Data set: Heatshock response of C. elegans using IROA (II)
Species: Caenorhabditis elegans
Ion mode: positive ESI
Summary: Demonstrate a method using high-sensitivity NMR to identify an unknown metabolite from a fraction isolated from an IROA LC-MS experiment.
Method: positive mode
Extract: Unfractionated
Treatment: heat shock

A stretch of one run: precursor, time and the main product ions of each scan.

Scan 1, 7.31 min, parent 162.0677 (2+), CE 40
57.070		26.9
82.014		29.1
84.960		35.9
100.024		64.6
105.034		42.5
113.964		27.0
115.088		33.2
121.065		53.5
122.019		29.3
128.031		29.4
140.030		100.0
164.129		31.5
171.033		35.2
189.043		29.7

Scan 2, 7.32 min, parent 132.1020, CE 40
77.999		17.2
86.097		4.7
87.004		100.0
88.004		20.5
89.002		8.7
96.009		7.3
97.010		9.0
98.007		3.7
113.964		23.3

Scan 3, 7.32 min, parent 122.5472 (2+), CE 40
56.965		23.0
58.505		10.7
61.008		5.8
67.510		12.5
70.013		45.7
76.515		3.5
79.018		100.0
79.520		4.8
88.023		37.4
90.526		4.7
100.041		4.0
124.087		4.9

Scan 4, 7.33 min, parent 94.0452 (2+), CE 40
50.516		3.5
59.521		12.1
62.024		11.3
67.054		10.1
71.029		100.0
71.530		12.9
72.028		18.7
76.094		10.3
80.034		22.3
80.535		3.4
81.033		4.5
82.537		5.5
92.053		6.1

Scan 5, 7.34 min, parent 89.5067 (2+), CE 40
56.965		6.2
70.065		100.0
71.069		6.2
72.045		3.2
72.081		31.2
73.084		3.3

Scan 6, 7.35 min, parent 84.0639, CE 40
55.054		45.2
56.050		100.0
58.924		54.7

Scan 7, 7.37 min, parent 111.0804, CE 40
77.999		18.3
87.004		100.0
88.004		3.7
96.009		11.6

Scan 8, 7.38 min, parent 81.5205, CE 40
53.003		100.0
55.055		95.4

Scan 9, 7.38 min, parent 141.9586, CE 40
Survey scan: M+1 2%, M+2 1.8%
56.965		6.3
61.007		4.4
70.013		40.4
79.018		100.0
88.023		33.8
100.041		6.8

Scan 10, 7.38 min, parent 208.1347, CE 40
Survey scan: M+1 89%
84.081		31.1
84.960		100.0
88.094		7.3
89.098		28.4
102.970		5.1
120.044		61.8
121.048		25.3
122.051		3.9
125.061		6.9
125.986		8.0
126.065		32.8
127.068		37.3
208.135		31.0

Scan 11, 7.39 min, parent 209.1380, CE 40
84.081		49.9
84.960		87.7
85.084		10.2
88.094		5.7
89.098		28.5
102.970		3.9
120.044		51.1
121.048		22.4
122.051		4.5
125.061		6.7
125.986		7.3
126.065		40.7
127.068		100.0
209.138		27.9

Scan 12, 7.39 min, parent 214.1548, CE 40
88.094		11.5
89.098		46.0
95.086		3.3
119.060		3.3
125.061		4.4
126.065		36.6
127.068		100.0
214.155		25.9

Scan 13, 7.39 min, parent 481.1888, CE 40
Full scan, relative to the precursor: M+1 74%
60.080		14.6
61.084		100.0
86.050		13.0
89.078		21.9
90.082		92.0
101.042		27.8
102.045		61.4
114.045		15.1
115.049		28.2
126.065		27.4
127.068		85.6
133.059		25.5
145.079		14.3
154.050		15.8

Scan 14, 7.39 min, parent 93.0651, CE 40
62.024		7.7
71.029		100.0
75.091		3.7
76.094		10.0
80.034		19.0
93.065		3.5

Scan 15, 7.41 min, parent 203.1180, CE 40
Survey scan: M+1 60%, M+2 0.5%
84.081		46.8
85.084		9.5
120.044		100.0
121.048		35.9
203.118		40.2

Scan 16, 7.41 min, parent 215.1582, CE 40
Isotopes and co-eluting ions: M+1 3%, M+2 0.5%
88.094		9.3
89.098		48.3
95.086		4.0
125.964		3.8
126.065		28.5
127.068		100.0
131.930		3.2
213.091		3.1
215.158		40.7

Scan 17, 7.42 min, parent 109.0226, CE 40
77.999		16.8
86.006		5.5
87.004		100.0
96.009		9.6

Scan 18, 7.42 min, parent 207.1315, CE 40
84.960		100.0
89.098		7.5
102.970		6.9
120.045		19.3
121.048		5.7
125.986		9.7
126.064		4.0
143.997		3.0

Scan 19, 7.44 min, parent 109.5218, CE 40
77.999		16.6
86.006		4.4
87.004		100.0
96.009		9.0

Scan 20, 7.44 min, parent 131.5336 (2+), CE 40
77.999		18.4
86.096		3.5
86.506		5.7
87.004		100.0
87.506		6.0
88.004		18.4
89.002		7.5
89.507		4.6
96.009		7.1
97.010		7.4
98.512		23.1
99.512		10.3
100.510		5.1
113.964		23.1

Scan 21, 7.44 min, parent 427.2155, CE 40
74.087		5.4
186.063		4.9
187.066		38.8
188.070		100.0
200.070		15.6
201.073		34.6
259.142		7.1
260.146		28.7
261.149		40.0

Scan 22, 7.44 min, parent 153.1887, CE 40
67.054		4.6
72.937		67.1
75.091		4.9
76.094		27.1
87.004		5.5
88.004		20.0
89.002		9.2
90.948		13.8
97.010		7.5
98.007		4.9
111.968		5.2
113.964		100.0
119.136		5.7
131.974		18.4

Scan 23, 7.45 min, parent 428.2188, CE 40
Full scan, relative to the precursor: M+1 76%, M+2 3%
74.087		5.7
187.066		27.7
188.070		100.0
200.070		10.6
201.073		32.2
259.142		4.1
260.146		20.1
261.149		38.6

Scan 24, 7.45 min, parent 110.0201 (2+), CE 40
77.999		17.7
86.006		6.0
86.506		3.5
87.004		100.0
87.505		5.8
88.004		4.0
88.503		4.5
96.009		9.3
98.512		4.6
113.964		34.4
131.974		10.6

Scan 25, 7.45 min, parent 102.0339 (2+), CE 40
56.965		45.2
58.505		19.1
59.061		21.9
60.045		23.2
67.510		16.9
70.013		12.4
76.515		6.1
79.018		28.5
88.023		13.7
100.076		100.0

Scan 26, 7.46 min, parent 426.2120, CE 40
74.087		6.2
186.063		11.2
187.066		60.7
188.070		100.0
199.066		5.2
200.070		24.0
201.073		32.2
259.142		15.1
260.146		39.2
261.149		34.0

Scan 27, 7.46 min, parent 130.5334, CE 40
77.999		19.1
86.006		5.7
87.004		100.0
88.004		18.0
96.009		6.5
97.010		6.5
113.964		23.6

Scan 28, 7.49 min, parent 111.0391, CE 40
77.999		17.5
87.004		100.0
88.004		4.0
96.009		9.8

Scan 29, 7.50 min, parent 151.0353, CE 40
75.091		9.5
76.094		10.4
77.999		27.3
86.006		4.6
87.004		100.0
88.004		34.5
89.002		6.6
93.070		9.2
96.009		4.4
97.010		12.0
111.968		6.5
113.964		20.3
128.019		6.0
131.974		9.1

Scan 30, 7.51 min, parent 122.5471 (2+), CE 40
56.965		23.7
58.505		12.6
61.007		5.7
67.510		12.0
70.013		45.8
76.515		3.8
79.018		100.0
79.520		3.8
88.023		37.9
90.526		3.8
100.041		4.2
124.087		5.0

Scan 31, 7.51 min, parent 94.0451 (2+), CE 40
59.521		10.6
62.024		9.5
67.054		8.7
71.029		100.0
71.530		14.6
72.028		16.7
76.094		9.5
80.034		19.8
81.033		4.5
82.537		6.3
91.054		3.1
92.053		6.4

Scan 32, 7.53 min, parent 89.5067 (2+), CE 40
56.965		3.1
70.065		100.0
71.069		3.8
72.081		23.8
91.054		3.4

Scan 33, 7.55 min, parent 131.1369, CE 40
77.999		18.2
86.006		4.3
86.096		3.3
87.004		100.0
88.004		18.3
89.002		7.7
96.009		7.8
97.010		7.4
98.007		3.3
113.964		23.8

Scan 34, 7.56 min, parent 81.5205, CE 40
53.003		27.3
54.035		13.6
55.055		100.0
79.054		97.4

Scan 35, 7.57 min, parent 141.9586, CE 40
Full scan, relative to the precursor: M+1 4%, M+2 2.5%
56.965		6.2
61.008		4.7
70.013		38.8
79.018		100.0
88.023		33.3
100.041		7.2

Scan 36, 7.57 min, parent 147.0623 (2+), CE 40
72.081		74.0
73.084		16.7
81.014		10.2
84.044		12.1
84.081		10.5
112.112		15.0
113.116		6.8
121.966		26.3
122.019		100.0
123.964		50.9
124.015		98.4
127.068		16.4
129.139		12.6
149.023		13.9

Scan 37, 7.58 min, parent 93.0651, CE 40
62.024		7.8
71.029		100.0
75.091		3.8
76.094		10.6
80.034		21.2
91.054		9.0
93.065		3.6

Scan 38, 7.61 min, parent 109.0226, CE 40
77.999		17.7
86.006		5.8
87.004		100.0
96.009		11.5

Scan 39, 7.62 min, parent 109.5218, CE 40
77.999		16.4
86.006		6.0
87.004		100.0
88.004		4.0
96.009		10.4

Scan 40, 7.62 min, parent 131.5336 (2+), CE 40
77.999		18.2
86.097		3.6
86.506		5.5
87.004		100.0
87.506		5.7
88.004		17.8
89.002		7.8
89.507		4.6
96.009		6.5
97.010		7.3
98.512		22.3
99.512		10.5
100.510		4.9
113.964		23.1

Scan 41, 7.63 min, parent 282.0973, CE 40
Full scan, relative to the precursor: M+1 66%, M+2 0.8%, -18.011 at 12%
92.049		3.1
114.961		5.7
120.044		100.0
121.048		35.1
122.051		3.8
134.060		7.7

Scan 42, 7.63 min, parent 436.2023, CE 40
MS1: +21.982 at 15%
125.061		10.9
126.065		58.2
127.068		100.0
145.078		3.7

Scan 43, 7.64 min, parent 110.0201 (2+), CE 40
77.999		15.6
86.006		5.4
86.506		3.9
87.004		100.0
87.506		4.6
88.004		3.3
88.503		3.6
96.009		7.6
98.512		4.2
113.964		36.3
131.974		9.8

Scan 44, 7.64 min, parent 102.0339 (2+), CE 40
56.965		45.2
58.029		3.3
58.505		21.6
59.061		21.7
60.045		25.5
61.040		4.7
67.510		18.8
70.013		14.2
76.515		6.8
79.018		33.1
88.023		13.2
100.076		100.0

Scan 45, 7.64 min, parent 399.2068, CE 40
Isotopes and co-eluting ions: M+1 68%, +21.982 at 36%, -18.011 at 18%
59.068		34.8
86.050		8.2
87.063		23.7
88.066		100.0
102.045		7.2
106.077		12.8
126.065		9.6
127.068		32.8
140.071		6.8
153.047		6.8
154.050		18.4
223.099		6.9
240.106		6.8
241.109		7.6

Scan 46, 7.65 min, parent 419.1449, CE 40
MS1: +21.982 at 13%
120.044		100.0
121.048		31.3
138.055		3.6

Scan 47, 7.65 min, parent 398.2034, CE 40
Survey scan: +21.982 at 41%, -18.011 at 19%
58.065		7.2
59.068		32.8
86.050		6.6
87.063		28.9
88.066		100.0
89.042		6.2
102.045		6.2
106.076		11.5
126.065		11.9
127.068		30.9
153.047		9.6
154.050		16.0
222.095		6.9
240.106		6.9

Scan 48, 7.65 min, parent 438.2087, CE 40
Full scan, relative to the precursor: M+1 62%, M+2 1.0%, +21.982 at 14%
120.044		4.7
125.061		3.4
126.065		30.1
127.068		100.0
145.078		3.5

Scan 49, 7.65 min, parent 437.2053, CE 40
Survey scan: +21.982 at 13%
120.044		7.2
125.061		5.0
126.065		39.1
127.068		100.0
145.078		3.7

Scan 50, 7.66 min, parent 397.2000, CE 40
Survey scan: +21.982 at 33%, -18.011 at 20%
58.065		11.5
59.068		34.9
86.059		6.7
87.063		45.1
88.066		100.0
101.042		6.1
106.076		11.9
126.065		18.6
127.068		31.3
153.047		13.1
154.050		13.0
222.095		7.0
239.102		6.3
240.105		10.0

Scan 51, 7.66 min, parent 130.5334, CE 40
77.999		17.8
86.006		5.2
87.004		100.0
88.004		16.9
96.009		6.1
97.010		6.5
113.964		22.9

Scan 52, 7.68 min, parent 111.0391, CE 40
77.999		19.2
87.004		100.0
88.004		3.1
96.009		10.7

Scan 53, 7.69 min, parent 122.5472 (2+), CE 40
56.965		22.5
58.505		12.5
61.008		6.3
67.510		10.8
70.013		45.2
76.515		4.0
79.018		100.0
79.520		4.3
88.023		37.7
90.526		5.6
100.041		4.4
124.087		4.7

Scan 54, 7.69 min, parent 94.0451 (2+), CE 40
50.516		3.3
59.521		10.8
62.024		7.7
67.054		7.3
71.029		100.0
71.530		12.5
72.028		14.8
76.094		9.2
80.034		18.6
82.537		5.5
91.054		6.7
92.053		4.5

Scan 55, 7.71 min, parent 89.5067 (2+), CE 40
56.965		3.4
70.065		100.0
71.069		5.3
72.044		3.2
72.081		24.5
91.054		4.7

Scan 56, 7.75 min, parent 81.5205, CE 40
51.930		15.7
53.003		37.8
55.055		76.0
79.054		100.0

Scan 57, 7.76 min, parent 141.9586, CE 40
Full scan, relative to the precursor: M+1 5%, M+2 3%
56.965		6.0
61.007		4.8
70.013		38.5
79.018		100.0
88.023		31.0
100.041		8.1

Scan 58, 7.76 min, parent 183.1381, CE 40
56.943		15.0
72.937		100.0
84.960		10.6
88.932		15.7
89.940		12.6
90.948		18.7
99.948		8.5
113.964		86.7
114.956		6.9
130.966		18.3
131.974		11.7
141.959		16.2
148.977		7.4
159.969		7.3

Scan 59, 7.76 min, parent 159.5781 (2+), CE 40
69.070		69.7
70.013		33.9
70.073		56.5
72.044		60.9
72.081		38.6
72.937		60.2
79.018		100.0
95.086		34.0
98.105		54.3
113.964		59.0
115.088		49.8
117.960		45.4
175.028		34.3
189.043		38.3

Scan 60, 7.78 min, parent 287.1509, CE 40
59.068		3.8
69.070		7.0
81.070		3.1
87.063		9.0
88.066		12.0
95.086		3.7
125.089		7.5
126.092		15.4
151.068		11.6
152.071		57.9
153.075		100.0
170.082		8.7
171.085		14.8

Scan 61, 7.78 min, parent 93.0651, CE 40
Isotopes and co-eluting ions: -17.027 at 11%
62.024		7.9
71.029		100.0
75.091		3.1
76.094		9.6
80.034		20.8
91.054		9.6

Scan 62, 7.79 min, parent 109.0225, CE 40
77.999		16.3
86.006		5.3
87.004		100.0
96.009		10.8

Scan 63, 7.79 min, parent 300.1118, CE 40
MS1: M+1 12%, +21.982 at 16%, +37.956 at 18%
84.960		100.0
88.076		3.1
102.970		13.4
120.045		3.8
130.939		6.6

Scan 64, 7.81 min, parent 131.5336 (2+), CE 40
77.999		18.8
86.506		5.4
87.004		100.0
87.506		6.3
88.004		18.3
89.002		7.2
89.507		4.6
96.009		7.2
97.010		7.3
98.007		3.3
98.512		22.6
99.512		10.1
100.510		4.3
113.964		21.7

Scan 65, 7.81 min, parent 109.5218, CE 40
77.999		19.6
86.006		5.7
87.004		100.0
96.009		11.4

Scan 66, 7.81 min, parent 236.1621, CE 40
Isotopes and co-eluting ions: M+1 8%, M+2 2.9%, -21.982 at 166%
57.070		4.5
69.070		4.9
118.943		4.2
120.081		12.9
121.084		5.2
125.036		12.0
125.964		6.8
131.951		4.9
139.052		10.9
153.067		4.4
172.977		5.2
179.106		4.4
195.115		100.0
196.118		9.9

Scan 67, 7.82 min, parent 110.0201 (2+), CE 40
77.999		18.2
86.006		5.4
86.506		4.2
87.004		100.0
87.506		7.4
88.004		4.4
88.503		4.5
96.009		11.0
98.512		4.0
113.964		33.8
131.974		11.0

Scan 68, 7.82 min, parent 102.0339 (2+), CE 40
56.965		43.5
58.505		17.0
59.061		28.4
60.045		24.2
61.040		3.4
67.510		17.7
70.013		10.3
76.515		3.9
79.018		34.2
88.023		12.9
100.076		100.0

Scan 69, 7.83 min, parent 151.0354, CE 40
75.091		7.4
76.094		8.1
77.999		28.6
78.999		4.5
86.006		4.9
87.004		100.0
88.004		38.5
89.002		6.9
93.070		15.7
97.010		12.3
111.968		6.2
113.964		19.3
128.019		5.3
131.974		9.5

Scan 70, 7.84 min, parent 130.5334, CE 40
77.999		17.2
86.006		5.3
87.004		100.0
88.004		16.9
96.009		6.3
97.010		6.9
113.964		22.4

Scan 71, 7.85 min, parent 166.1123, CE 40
84.960		100.0
102.970		4.7
120.081		4.9
138.081		3.8

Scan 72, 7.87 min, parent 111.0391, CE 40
67.054		8.7
77.999		16.5
87.004		100.0
88.004		4.0
96.009		10.9
109.101		3.5

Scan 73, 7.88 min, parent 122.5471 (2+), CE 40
56.965		21.3
58.505		12.9
61.008		6.1
67.510		12.6
70.013		44.0
76.515		3.7
79.018		100.0
79.520		5.2
88.023		38.8
90.526		5.0
100.041		3.9
124.087		5.0

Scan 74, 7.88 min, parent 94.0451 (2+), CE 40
55.055		4.5
59.521		10.6
62.024		9.4
67.054		52.7
71.029		100.0
71.530		14.1
72.028		17.7
76.094		6.8
80.034		19.5
81.033		4.6
82.014		3.8
82.537		5.7
91.054		7.9
92.053		7.5

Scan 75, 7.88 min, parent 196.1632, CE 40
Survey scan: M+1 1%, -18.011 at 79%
70.064		4.6
71.068		27.2
72.071		69.6
72.937		4.3
74.087		3.3
86.050		3.4
86.087		3.5
87.090		5.6
101.106		9.1
102.109		16.4
113.964		15.3
115.121		17.5
116.125		67.2
117.128		100.0

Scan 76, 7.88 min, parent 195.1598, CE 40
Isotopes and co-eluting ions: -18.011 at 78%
70.064		8.8
71.068		34.3
72.071		69.1
74.087		4.2
86.050		4.0
87.090		5.8
100.102		4.9
101.106		11.5
102.109		16.2
113.964		13.8
114.118		5.9
115.121		36.9
116.125		75.5
117.128		100.0

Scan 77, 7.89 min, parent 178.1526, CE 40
56.965		3.8
71.068		17.0
72.071		40.8
101.106		4.1
102.109		7.3
115.121		20.7
116.125		67.4
117.128		100.0
178.152		3.7

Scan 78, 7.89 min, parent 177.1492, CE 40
70.064		5.5
71.068		21.0
72.071		41.9
101.106		5.4
102.109		7.7
114.118		5.8
115.121		36.2
116.125		75.7
117.128		100.0
146.126		3.4
177.149		3.6

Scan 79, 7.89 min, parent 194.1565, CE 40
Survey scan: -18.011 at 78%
70.064		15.5
71.068		47.2
72.071		59.5
86.087		5.7
87.090		4.1
100.102		7.5
101.106		15.2
102.109		13.4
113.964		13.8
114.118		16.5
115.121		54.9
116.125		100.0
116.968		3.8
117.128		69.3

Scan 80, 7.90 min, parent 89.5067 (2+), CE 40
56.965		3.5
70.065		100.0
71.068		4.3
72.081		28.0
91.054		8.5
91.113		3.3

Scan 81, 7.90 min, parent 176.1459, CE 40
70.064		8.4
71.068		29.2
72.071		33.1
100.102		3.0
101.106		6.1
102.109		5.3
114.118		16.8
115.121		54.2
116.125		100.0
117.128		68.9
128.108		4.0
145.123		3.2

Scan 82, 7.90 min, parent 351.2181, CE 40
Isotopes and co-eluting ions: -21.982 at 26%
59.068		18.6
71.068		4.6
72.071		19.7
102.109		10.2
115.121		4.3
116.125		11.9
117.128		100.0
119.080		5.0
146.126		5.1
351.218		14.4

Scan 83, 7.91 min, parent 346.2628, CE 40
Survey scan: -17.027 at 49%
58.065		10.7
59.068		15.8
70.064		4.6
71.068		11.5
72.071		16.1
100.102		4.9
101.106		8.6
102.109		8.9
114.118		17.5
115.121		58.4
116.125		100.0
117.128		72.8
118.076		4.8
145.123		4.5

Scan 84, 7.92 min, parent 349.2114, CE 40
58.065		4.5
59.068		17.7
71.068		6.0
72.071		18.1
90.082		3.2
101.106		3.7
102.109		9.5
115.121		11.7
116.125		49.0
117.128		100.0
119.080		4.7
146.126		5.0

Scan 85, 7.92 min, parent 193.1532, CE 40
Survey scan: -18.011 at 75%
69.061		5.0
70.064		26.0
71.068		57.2
72.071		28.9
86.087		4.8
100.102		12.0
101.106		14.7
113.115		6.1
114.118		29.6
115.121		85.4
116.125		100.0
116.968		11.2
117.128		10.3
125.964		5.1

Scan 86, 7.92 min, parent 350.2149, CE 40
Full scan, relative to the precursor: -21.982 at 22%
59.068		17.9
71.068		3.5
72.071		17.0
102.109		9.8
116.125		29.0
117.128		100.0
119.080		4.6
146.126		4.2

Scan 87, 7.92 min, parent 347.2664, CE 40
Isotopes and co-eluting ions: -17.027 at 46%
58.065		9.7
59.068		19.2
71.068		10.1
72.071		17.8
101.106		6.7
102.109		9.8
114.118		8.3
115.121		41.1
116.125		84.6
117.128		100.0
118.077		4.0
119.080		4.7
145.123		4.2
146.126		4.3

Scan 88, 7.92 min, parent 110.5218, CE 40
67.054		20.8
68.058		7.3
77.999		17.2
81.070		3.4
86.006		4.2
87.004		100.0
88.004		5.4
96.009		11.5

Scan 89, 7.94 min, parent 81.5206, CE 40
53.003		100.0
79.054		75.9

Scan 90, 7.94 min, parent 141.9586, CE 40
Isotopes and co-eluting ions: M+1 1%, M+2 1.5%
56.965		6.1
61.008		8.5
70.013		52.7
79.018		100.0
88.023		18.4
100.041		10.2

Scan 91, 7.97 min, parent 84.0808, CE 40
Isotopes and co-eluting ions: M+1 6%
56.050		12.0
84.081		100.0
